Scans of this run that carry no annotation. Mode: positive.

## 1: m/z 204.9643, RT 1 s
84.960 / 19.42
90.948 / 3.66
98.987 / 4.83
116.997 / 2.61
140.986 / 2.99
144.992 / 7.63
145.966 / 4.72
154.934 / 4.12
158.969 / 3.91
158.997 / 7.28
159.948 / 3.22
163.002 / 20.53
163.978 / 5.38
164.040 / 4.23
168.924 / 3.33
172.945 / 6.09
172.985 / 8.95
175.003 / 7.98
176.979 / 6.26
177.009 / 4.09
177.958 / 11.76
186.931 / 6.27
186.964 / 6.96
186.998 / 9.45
190.956 / 6.49
190.996 / 100.00
191.971 / 8.07
192.964 / 8.81

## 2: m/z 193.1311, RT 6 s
56.965 / 12.94
58.066 / 13.68
72.937 / 11.58
84.960 / 59.86
90.948 / 21.47
100.991 / 26.98
116.975 / 28.34
118.942 / 17.03
119.003 / 11.33
128.957 / 15.26
128.985 / 19.02
132.972 / 59.67
135.044 / 100.00
136.954 / 18.20
146.969 / 36.23
146.997 / 36.13
147.967 / 21.29
148.965 / 18.27
150.979 / 12.38
160.966 / 26.37
164.982 / 74.61
165.008 / 82.23
165.978 / 14.73
174.993 / 32.45
178.960 / 89.45
179.958 / 29.32
183.018 / 27.27
193.128 / 44.58

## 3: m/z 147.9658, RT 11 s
78.997 / 3.03
84.960 / 100.00
88.953 / 2.67
97.008 / 4.53
102.970 / 19.30
103.940 / 2.66
106.992 / 5.12
111.023 / 15.27
120.981 / 4.53
121.010 / 2.80
121.027 / 9.78
121.951 / 2.62
125.003 / 12.16
139.018 / 3.62

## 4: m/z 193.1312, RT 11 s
56.965 / 16.30
72.937 / 15.76
84.960 / 66.50
89.940 / 17.48
90.948 / 25.88
100.991 / 41.28
102.970 / 14.11
116.974 / 44.73
118.942 / 17.24
120.949 / 14.58
128.957 / 15.12
128.986 / 20.42
132.972 / 75.44
135.044 / 87.16
136.953 / 23.44
146.968 / 46.58
146.996 / 42.11
147.966 / 31.01
148.989 / 15.39
150.976 / 23.88
160.963 / 39.99
164.979 / 96.48
165.008 / 100.00
174.990 / 40.65
177.955 / 13.84
178.952 / 96.78
179.955 / 20.39
183.017 / 36.84

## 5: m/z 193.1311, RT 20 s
56.965 / 17.93
58.065 / 13.90
72.937 / 20.96
84.960 / 66.50
90.947 / 24.87
100.991 / 26.00
116.975 / 34.40
118.943 / 18.43
125.961 / 13.87
128.986 / 27.29
132.973 / 60.74
135.044 / 91.31
136.954 / 24.98
137.098 / 13.37
146.968 / 46.46
146.996 / 41.43
147.966 / 28.37
150.977 / 22.71
160.967 / 21.62
164.980 / 74.17
165.009 / 76.27
165.979 / 18.51
174.991 / 32.76
178.960 / 100.00
179.957 / 22.16
182.985 / 16.04
183.018 / 36.82
193.127 / 51.27

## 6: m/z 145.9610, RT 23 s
53.040 / 1.38
78.997 / 2.20
84.960 / 100.00
88.953 / 2.42
89.042 / 1.61
97.007 / 3.92
102.970 / 17.13
103.939 / 4.03
106.992 / 3.60
111.023 / 15.28
120.044 / 1.77
120.980 / 3.89
121.010 / 1.72
121.028 / 7.37
121.950 / 2.34
125.003 / 9.50
130.029 / 1.83
139.018 / 3.93

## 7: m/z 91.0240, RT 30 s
58.998 / 8.97
70.997 / 6.04
72.937 / 100.00
77.009 / 8.86

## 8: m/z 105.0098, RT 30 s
68.982 / 100.00
69.983 / 9.42
86.993 / 75.63
87.993 / 8.83

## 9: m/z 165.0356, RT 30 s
68.982 / 30.54
74.953 / 8.10
84.960 / 12.34
86.954 / 2.47
86.993 / 40.50
88.968 / 5.11
90.947 / 7.48
101.008 / 35.72
101.020 / 6.92
104.963 / 12.23
105.003 / 24.44
114.987 / 32.69
118.942 / 10.99
119.018 / 98.00
120.019 / 6.06
129.015 / 24.23
132.959 / 4.11
132.998 / 100.00
133.999 / 7.07
136.953 / 3.32
137.028 / 11.82
147.026 / 64.94
147.050 / 2.30
148.028 / 3.73
150.968 / 2.55
151.009 / 47.19
152.010 / 3.31
165.036 / 8.31

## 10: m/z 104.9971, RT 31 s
52.999 / 2.97
68.982 / 100.00
69.983 / 5.26
86.993 / 79.93
87.993 / 4.80

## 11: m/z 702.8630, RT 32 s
90.977 / 40.75
158.964 / 43.19
226.951 / 100.00
227.954 / 1.95
294.939 / 7.15
362.926 / 26.78
363.930 / 1.04
430.913 / 10.65
498.898 / 1.02

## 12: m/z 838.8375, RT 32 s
90.976 / 34.45
158.964 / 44.14
226.951 / 100.00
226.990 / 2.24
227.954 / 1.67
294.938 / 5.76
362.925 / 27.81
430.913 / 28.34
498.900 / 4.79
566.887 / 1.63

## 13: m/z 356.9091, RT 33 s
90.977 / 98.63
106.951 / 3.67
220.934 / 100.00
283.037 / 2.22
288.922 / 55.32
326.776 / 2.28

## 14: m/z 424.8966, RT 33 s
90.977 / 94.97
106.951 / 3.92
158.963 / 2.11
220.934 / 100.00
288.865 / 1.17
288.921 / 81.69
365.403 / 1.73
418.317 / 2.55

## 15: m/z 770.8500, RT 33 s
90.977 / 34.91
158.964 / 41.36
226.951 / 100.00
226.991 / 2.30
227.952 / 1.49
294.938 / 5.52
362.926 / 27.32
430.913 / 17.98
498.903 / 1.65

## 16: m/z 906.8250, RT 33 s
90.977 / 32.47
158.964 / 45.97
158.987 / 1.13
226.951 / 100.00
226.989 / 2.50
227.954 / 2.13
294.938 / 5.30
362.925 / 30.25
363.930 / 1.05
430.913 / 31.71
431.916 / 1.25
498.901 / 7.73
566.886 / 3.67
634.876 / 1.17

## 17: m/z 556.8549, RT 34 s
80.948 / 9.85
90.977 / 10.35
96.922 / 4.75
98.919 / 2.79
112.895 / 2.93
120.003 / 4.33
158.964 / 8.87
164.929 / 4.86
169.986 / 5.43
180.903 / 8.38
186.912 / 3.13
207.972 / 3.05
216.922 / 21.74
226.951 / 24.27
228.036 / 2.98
244.871 / 5.36
261.087 / 7.74
283.069 / 100.00
284.072 / 10.58
285.067 / 12.00
296.025 / 2.69
299.044 / 25.39
302.829 / 2.75
352.899 / 4.12
425.011 / 4.08
440.976 / 5.07
488.117 / 2.73
498.937 / 3.28

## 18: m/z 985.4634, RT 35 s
96.922 / 1.45
112.895 / 1.82
261.088 / 5.89
277.061 / 2.23
283.069 / 100.00
284.072 / 12.01
285.066 / 5.35
299.043 / 35.82
300.045 / 4.41
301.037 / 4.54
425.006 / 1.05
460.072 / 1.08
543.150 / 4.21
544.161 / 1.29
601.098 / 1.18

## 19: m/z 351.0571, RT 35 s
113.108 / 5.62
114.892 / 3.44
120.004 / 4.86
164.922 / 10.16
283.070 / 100.00
315.004 / 41.48
333.016 / 7.70

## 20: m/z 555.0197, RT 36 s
91.998 / 3.00
169.986 / 12.96
261.086 / 10.04
282.998 / 4.22
283.070 / 100.00
284.073 / 3.29
316.996 / 4.83
430.066 / 29.91
456.945 / 4.90
522.386 / 3.25

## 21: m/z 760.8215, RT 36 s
184.073 / 2.78
206.055 / 3.13
261.087 / 18.53
262.088 / 3.00
263.087 / 2.00
277.061 / 2.40
283.070 / 100.00
284.072 / 28.96
285.068 / 14.55
299.040 / 2.89
416.308 / 2.57
416.423 / 2.03
506.524 / 1.83
521.166 / 8.57
522.169 / 9.10
523.168 / 5.78
543.151 / 5.74

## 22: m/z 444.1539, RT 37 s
86.096 / 2.83
104.107 / 2.13
146.982 / 28.76
158.997 / 1.91
164.927 / 1.99
177.007 / 1.02
184.073 / 16.02
206.022 / 1.55
206.055 / 100.00
207.059 / 2.15
219.019 / 2.35
261.085 / 2.49
416.882 / 1.24
444.152 / 2.72

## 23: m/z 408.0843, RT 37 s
72.081 / 2.80
104.107 / 1.89
157.136 / 1.49
169.986 / 15.92
170.057 / 8.50
184.073 / 1.83
227.945 / 2.58
254.770 / 1.09
261.024 / 2.88
261.087 / 58.50
262.090 / 2.69
283.070 / 100.00
284.072 / 3.35
328.253 / 1.14

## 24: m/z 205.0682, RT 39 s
84.045 / 1.33
84.960 / 2.44
86.097 / 7.56
98.976 / 3.49
116.986 / 1.25
120.966 / 0.81
144.981 / 3.77
146.954 / 1.63
146.982 / 58.06
147.009 / 1.87
154.936 / 2.87
162.992 / 2.99
164.038 / 1.07
164.994 / 1.48
172.946 / 6.05
186.917 / 0.90
186.963 / 2.08
187.076 / 2.96
190.957 / 2.96
205.064 / 100.00

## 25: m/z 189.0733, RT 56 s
82.942 / 5.55
84.080 / 2.20
90.948 / 2.97
100.952 / 3.06
108.958 / 2.11
116.052 / 1.83
116.966 / 2.05
118.963 / 7.21
126.091 / 5.89
128.984 / 1.56
132.979 / 3.02
133.950 / 3.27
144.998 / 2.81
146.957 / 2.40
146.994 / 8.14
147.021 / 1.75
156.978 / 5.61
158.988 / 2.12
161.982 / 7.25
170.914 / 7.98
170.989 / 6.69
174.989 / 36.60
175.961 / 3.81
189.073 / 100.00

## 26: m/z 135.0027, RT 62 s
57.235 / 4.33
84.960 / 100.00
87.100 / 10.94

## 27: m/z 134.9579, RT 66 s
53.788 / 4.47
83.868 / 4.14
84.960 / 100.00
126.734 / 5.55

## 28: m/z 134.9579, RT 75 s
78.997 / 6.20
84.960 / 100.00
109.332 / 5.33

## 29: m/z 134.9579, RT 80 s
84.960 / 100.00
102.970 / 10.44
112.706 / 5.44
132.204 / 6.26

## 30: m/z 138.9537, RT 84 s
74.096 / 4.31
84.960 / 20.17
88.953 / 3.03
91.940 / 5.68
119.062 / 3.87
121.040 / 100.00

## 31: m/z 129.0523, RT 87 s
66.991 / 4.90
84.044 / 100.00
84.960 / 5.54
115.015 / 11.11
129.051 / 8.18

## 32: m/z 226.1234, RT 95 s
90.976 / 12.72
134.090 / 19.34
135.096 / 10.23
136.070 / 9.20
144.998 / 5.04
152.056 / 2.78
153.110 / 3.33
161.076 / 2.98
161.102 / 8.00
162.084 / 34.38
163.090 / 17.20
179.111 / 52.54
180.118 / 100.00
181.918 / 5.47
184.968 / 3.87
190.077 / 4.56
199.009 / 6.84
199.926 / 2.50
208.112 / 4.82
208.960 / 7.44
209.096 / 3.72
212.963 / 7.05
217.852 / 4.99
226.122 / 36.52

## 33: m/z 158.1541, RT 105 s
72.044 / 2.73
79.948 / 2.80
80.945 / 14.65
90.903 / 2.14
90.976 / 2.96
93.936 / 4.64
94.943 / 2.02
96.963 / 6.52
98.955 / 9.64
112.967 / 15.01
115.970 / 7.09
116.966 / 48.56
126.986 / 3.85
129.986 / 12.98
130.982 / 100.00
131.953 / 8.35
132.960 / 4.00
140.944 / 4.63
141.000 / 5.13
142.981 / 3.05
144.002 / 7.73
144.961 / 3.96
144.997 / 54.64
145.969 / 6.29
146.976 / 2.70
154.981 / 4.50
156.001 / 2.90
158.154 / 19.25

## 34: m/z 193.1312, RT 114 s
56.965 / 11.10
58.065 / 9.30
72.937 / 9.13
74.952 / 9.69
84.960 / 45.95
90.947 / 22.91
100.991 / 24.40
105.958 / 14.40
116.974 / 29.10
118.942 / 15.10
119.003 / 13.50
128.986 / 10.46
132.972 / 56.45
135.044 / 100.00
136.953 / 20.78
146.968 / 36.21
146.996 / 27.22
147.966 / 18.60
148.964 / 12.40
148.989 / 11.74
150.979 / 20.87
160.963 / 21.90
164.980 / 63.87
165.008 / 58.69
174.991 / 28.64
178.958 / 56.25
179.956 / 12.89
183.018 / 25.27

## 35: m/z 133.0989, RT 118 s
56.942 / 14.59
60.901 / 1.80
72.937 / 7.31
74.953 / 9.50
86.096 / 28.78
86.953 / 5.97
87.100 / 100.00
88.932 / 2.12
88.968 / 5.57
90.948 / 10.11
102.948 / 5.38
104.963 / 19.38
118.942 / 5.29

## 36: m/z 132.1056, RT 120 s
56.943 / 12.76
72.937 / 9.11
74.953 / 15.93
86.096 / 30.13
86.953 / 8.81
87.100 / 100.00
88.969 / 9.41
90.948 / 10.37
102.948 / 7.14
104.963 / 25.88
118.942 / 11.82

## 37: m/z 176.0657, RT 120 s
56.966 / 4.79
84.960 / 98.73
88.952 / 9.00
96.962 / 6.21
98.986 / 21.14
100.958 / 7.39
102.969 / 22.66
116.998 / 10.68
118.955 / 9.77
120.981 / 9.61
130.978 / 5.13
131.001 / 13.53
132.969 / 5.45
134.956 / 5.78
135.007 / 11.43
140.953 / 5.59
144.993 / 13.66
147.957 / 18.25
149.010 / 35.06
158.969 / 9.81
159.014 / 7.94
161.974 / 8.34
162.960 / 7.23
163.003 / 25.07
167.022 / 11.11
176.065 / 100.00

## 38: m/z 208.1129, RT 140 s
52.025 / 0.86
52.030 / 0.72
75.887 / 0.64
84.959 / 2.61
134.091 / 1.34
135.096 / 6.10
135.946 / 0.70
149.059 / 1.26
161.101 / 5.40
162.108 / 53.66
162.968 / 0.89
163.000 / 1.17
163.111 / 1.52
172.945 / 0.64
178.948 / 2.96
189.095 / 1.76
189.954 / 1.02
190.101 / 1.38
190.953 / 3.42
190.993 / 3.55
191.030 / 0.83
208.113 / 100.00

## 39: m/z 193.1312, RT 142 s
58.065 / 17.38
72.938 / 15.19
84.960 / 45.46
90.948 / 18.07
100.991 / 23.21
103.938 / 9.22
105.958 / 14.59
116.976 / 35.16
118.943 / 15.14
128.987 / 12.57
132.972 / 71.53
134.985 / 12.26
135.044 / 100.00
136.953 / 21.35
146.968 / 30.35
146.996 / 34.47
147.966 / 20.98
148.965 / 17.13
150.979 / 24.27
160.967 / 36.30
164.983 / 48.95
165.007 / 56.35
165.976 / 11.85
174.958 / 8.93
174.992 / 23.13
178.958 / 48.00
183.018 / 26.29
193.128 / 33.25

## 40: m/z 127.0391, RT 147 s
55.018 / 2.58
57.045 / 3.08
81.032 / 2.31
81.069 / 5.04
82.065 / 3.66
90.903 / 2.70
95.009 / 5.38
97.007 / 3.41
99.003 / 21.59
109.027 / 7.52
109.065 / 2.12
111.023 / 3.43
113.019 / 100.00

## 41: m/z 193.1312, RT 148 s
56.965 / 13.35
58.065 / 17.86
72.937 / 10.24
84.959 / 31.35
90.948 / 16.97
100.991 / 18.88
105.958 / 10.78
116.976 / 32.37
118.943 / 15.72
128.985 / 11.73
130.953 / 9.05
132.971 / 74.76
135.044 / 100.00
146.967 / 27.03
146.996 / 20.46
147.966 / 17.77
148.965 / 13.54
150.978 / 19.32
160.967 / 34.72
164.981 / 40.70
165.008 / 37.04
165.977 / 13.64
174.992 / 15.84
178.959 / 28.76
178.973 / 26.86
179.957 / 8.98
183.019 / 16.43
193.128 / 17.03

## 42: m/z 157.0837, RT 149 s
78.950 / 9.35
84.960 / 71.86
88.953 / 100.00
91.940 / 22.46
92.901 / 11.40
92.948 / 23.37
94.955 / 5.49
102.970 / 26.38
106.964 / 20.26
108.942 / 5.44
110.958 / 7.13
111.080 / 4.97
112.966 / 32.61
114.971 / 27.78
115.970 / 16.78
120.943 / 8.66
120.981 / 12.02
124.974 / 6.04
128.987 / 40.80
129.986 / 24.45
130.982 / 5.49
138.954 / 18.24
138.989 / 5.42
142.938 / 10.06
143.002 / 28.62
144.002 / 15.76
155.003 / 8.69
157.082 / 85.12

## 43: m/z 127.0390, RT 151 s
57.045 / 2.72
80.993 / 2.14
81.070 / 2.85
82.065 / 3.63
90.904 / 2.58
95.008 / 4.59
97.008 / 3.93
99.003 / 22.19
100.075 / 2.43
109.028 / 7.45
109.064 / 2.75
111.023 / 4.39
113.019 / 100.00

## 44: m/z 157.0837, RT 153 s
78.949 / 6.50
79.949 / 5.18
84.960 / 54.30
88.953 / 100.00
91.940 / 19.58
92.900 / 7.49
92.949 / 16.43
97.065 / 4.93
102.970 / 19.93
106.963 / 18.17
110.958 / 5.41
112.966 / 28.55
114.971 / 25.08
115.970 / 15.13
120.943 / 5.64
120.981 / 7.46
124.927 / 6.02
124.974 / 5.59
126.946 / 4.35
128.986 / 37.53
129.986 / 21.80
130.982 / 4.85
138.954 / 13.18
142.937 / 10.23
143.002 / 28.49
144.001 / 15.60
155.002 / 10.36
157.085 / 12.98

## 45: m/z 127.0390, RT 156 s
80.993 / 2.78
81.070 / 3.03
82.065 / 4.16
92.062 / 1.94
95.009 / 5.64
97.007 / 4.13
99.003 / 23.13
109.028 / 4.79
111.005 / 1.78
111.023 / 4.92
113.019 / 100.00
127.036 / 62.79

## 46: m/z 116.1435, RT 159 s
56.965 / 1.42
70.065 / 2.73
71.952 / 2.78
74.097 / 2.33
84.960 / 100.00
88.076 / 3.04
102.970 / 16.27
116.143 / 8.03

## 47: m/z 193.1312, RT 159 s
56.965 / 7.64
58.065 / 15.94
72.937 / 8.39
84.960 / 24.43
90.947 / 10.96
100.991 / 12.43
105.958 / 9.97
116.976 / 26.56
118.942 / 9.23
123.968 / 6.22
128.985 / 5.54
130.954 / 7.88
132.971 / 49.12
134.985 / 6.33
135.044 / 100.00
136.953 / 6.95
146.968 / 21.20
146.996 / 13.43
147.966 / 14.92
148.964 / 13.24
150.982 / 17.90
160.967 / 30.22
164.980 / 31.08
165.008 / 27.39
165.976 / 11.65
174.991 / 10.07
178.973 / 33.25
183.018 / 9.00

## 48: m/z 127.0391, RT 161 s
57.045 / 2.63
78.998 / 1.84
80.993 / 2.59
81.032 / 2.69
81.069 / 2.18
82.064 / 2.31
90.902 / 1.84
95.008 / 5.20
97.007 / 3.53
99.003 / 19.27
109.028 / 5.09
110.023 / 1.71
111.022 / 4.92
113.019 / 100.00
127.035 / 55.62

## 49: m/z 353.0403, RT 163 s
84.960 / 10.21
105.028 / 2.95
174.996 / 2.42
193.003 / 39.38
211.012 / 14.90
220.998 / 100.00
239.008 / 54.30

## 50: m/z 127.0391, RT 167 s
57.044 / 1.68
80.993 / 2.50
81.032 / 1.79
81.069 / 2.74
82.064 / 3.50
84.044 / 1.47
85.027 / 1.51
95.008 / 6.23
97.007 / 2.98
99.003 / 19.74
109.028 / 3.49
111.022 / 4.60
113.019 / 100.00
125.037 / 2.04
127.035 / 54.83

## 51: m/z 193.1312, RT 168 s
58.065 / 16.65
72.938 / 8.03
84.959 / 19.57
90.948 / 10.28
100.992 / 8.59
103.939 / 7.31
105.958 / 7.73
116.976 / 24.90
118.943 / 5.32
123.969 / 5.07
130.954 / 6.05
132.971 / 46.48
134.986 / 7.72
135.044 / 100.00
136.954 / 5.97
146.968 / 15.62
146.996 / 9.69
147.965 / 13.18
148.965 / 12.77
150.981 / 20.03
160.966 / 28.10
164.980 / 25.44
165.009 / 16.89
165.977 / 11.77
174.992 / 8.94
178.974 / 31.25
183.019 / 8.64
193.130 / 15.86

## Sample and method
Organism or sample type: Mus musculus
Instrument: Q Exactive HF
This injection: material: pancreatic islets
Study: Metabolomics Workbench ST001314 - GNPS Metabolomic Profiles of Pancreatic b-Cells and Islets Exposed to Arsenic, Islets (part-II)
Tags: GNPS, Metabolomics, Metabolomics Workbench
